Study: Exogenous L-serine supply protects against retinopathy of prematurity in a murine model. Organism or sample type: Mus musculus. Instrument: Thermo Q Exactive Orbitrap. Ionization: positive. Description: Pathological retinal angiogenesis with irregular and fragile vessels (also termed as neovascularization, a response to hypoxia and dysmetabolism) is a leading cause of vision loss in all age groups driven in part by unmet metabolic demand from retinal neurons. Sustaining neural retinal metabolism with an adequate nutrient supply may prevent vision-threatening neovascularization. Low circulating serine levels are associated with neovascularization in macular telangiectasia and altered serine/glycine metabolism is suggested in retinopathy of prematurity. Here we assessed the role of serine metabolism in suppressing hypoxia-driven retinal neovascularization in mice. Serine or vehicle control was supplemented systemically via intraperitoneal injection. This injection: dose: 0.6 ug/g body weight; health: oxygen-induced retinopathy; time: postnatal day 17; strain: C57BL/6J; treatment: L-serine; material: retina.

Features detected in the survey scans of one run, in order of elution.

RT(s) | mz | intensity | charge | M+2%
1003 | 279.914 | 2.8e4 | - | -
1003 | 115.095 | 2.7e4 | - | -
1007 | 228.145 | 2.8e4 | - | -
1007 | 166.020 | 2.7e4 | - | -
1007 | 341.860 | 2.5e4 | - | -
1007 | 145.013 | 2.4e4 | - | -
1008 | 284.869 | 1.5e5 | - | -
1008 | 300.843 | 5.1e4 | - | -
1013 | 144.950 | 2.3e4 | - | -
1013 | 306.851 | 2.3e4 | - | -
1018 | 215.015 | 2.5e4 | - | -
1019 | 102.128 | 6.8e4 | - | -
1021 | 145.014 | 2.5e4 | - | -
1028 | 165.087 | 3.4e4 | - | -
1028 | 336.914 | 3.1e4 | - | -
1028 | 144.950 | 2.4e4 | - | -
1035 | 90.092 | 1.2e5 | 1 | -
1035 | 247.108 | 3.4e4 | - | -
1043 | 188.115 | 8.3e4 | 2 | -
1043 | 116.002 | 4.2e4 | - | -
1044 | 375.223 | 4.9e4 | 1 | -
1046 | 117.102 | 2.5e4 | - | -
1046 | 144.950 | 2.3e4 | - | -
1050 | 164.073 | 3.4e4 | - | -
1051 | 103.123 | 2.6e4 | - | -
1059 | 145.013 | 2.4e4 | - | -
1061 | 263.082 | 3.7e4 | - | -
1062 | 139.017 | 2.1e5 | - | -
1064 | 103.955 | 8.8e4 | - | -
1068 | 164.128 | 3.6e4 | - | -
1069 | 144.950 | 2.4e4 | - | -
1073 | 74.072 | 1.3e5 | - | -
1073 | 255.096 | 7.2e4 | 1 | -
1073 | 104.126 | 3.8e4 | - | -
1075 | 123.055 | 1.4e5 | - | -
1076 | 104.088 | 1.1e5 | - | -
1076 | 103.955 | 7.0e4 | - | -
1079 | 104.087 | 1.1e5 | - | -
1081 | 104.071 | 7.5e4 | - | -
1085 | 147.010 | 6.2e4 | - | -
1085 | 338.340 | 5.4e4 | - | -
1085 | 237.910 | 5.3e4 | - | -
1085 | 148.096 | 2.3e4 | - | -
1087 | 104.401 | 3.6e4 | - | -
1087 | 240.000 | 2.7e4 | - | -
1087 | 103.815 | 2.6e4 | - | -
1088 | 276.920 | 2.2e4 | - | -
1089 | 235.912 | 1.7e5 | - | -
1089 | 84.685 | 3.3e4 | - | -
1089 | 303.215 | 3.1e4 | - | -
1090 | 69.894 | 2.9e4 | - | -
1090 | 133.996 | 2.8e4 | - | -
1090 | 145.013 | 2.7e4 | - | -
1090 | 574.838 | 2.5e4 | - | -
1092 | 100.076 | 5.6e4 | - | -
1092 | 84.685 | 4.0e4 | - | -
1092 | 104.401 | 4.0e4 | - | -
1092 | 182.084 | 3.5e4 | - | -
1092 | 78.358 | 3.2e4 | - | -
1092 | 144.047 | 2.8e4 | - | -
1092 | 88.460 | 2.8e4 | - | -
1092 | 100.646 | 2.7e4 | - | -
1092 | 157.260 | 2.4e4 | - | -
1092 | 187.153 | 2.2e4 | - | -
1093 | 103.816 | 4.2e4 | - | -
1093 | 116.107 | 3.1e4 | - | -
1093 | 221.903 | 2.7e4 | - | -
1094 | 349.073 | 3.7e4 | - | -
1094 | 104.399 | 3.6e4 | - | -
1094 | 221.905 | 3.0e4 | - | -
1094 | 297.146 | 2.4e4 | - | -
1096 | 233.914 | 2.2e5 | 1 | -
1096 | 106.114 | 1.2e5 | - | -
1096 | 265.111 | 1.0e5 | 1 | -
1096 | 224.130 | 8.9e4 | - | -
1096 | 122.071 | 6.2e4 | - | -
1096 | 105.954 | 5.8e4 | - | -
1096 | 297.021 | 4.9e4 | - | -
1096 | 241.030 | 3.5e4 | - | -
1096 | 574.811 | 2.7e4 | - | -
1096 | 372.318 | 2.3e4 | - | -
1097 | 235.060 | 3.3e4 | - | -
1097 | 198.943 | 2.5e4 | - | -
1097 | 225.097 | 2.4e4 | - | -
1100 | 104.071 | 7.3e4 | - | -
1100 | 88.459 | 2.5e4 | - | -
1101 | 168.068 | 1.9e5 | 1 | -
1102 | 451.118 | 5.8e4 | - | -
1102 | 254.974 | 4.0e4 | - | -
1102 | 103.814 | 4.0e4 | - | -
1102 | 473.100 | 3.9e4 | - | -
1102 | 104.401 | 3.1e4 | - | -
1102 | 275.927 | 2.9e4 | - | -
1102 | 316.978 | 2.7e4 | - | -
1103 | 78.359 | 2.9e4 | - | -
1105 | 130.932 | 2.2e4 | - | -
1107 | 152.091 | 3.8e4 | - | -
1108 | 144.950 | 2.5e4 | - | -
1110 | 145.108 | 2.3e4 | - | -
1112 | 103.955 | 7.5e4 | - | -
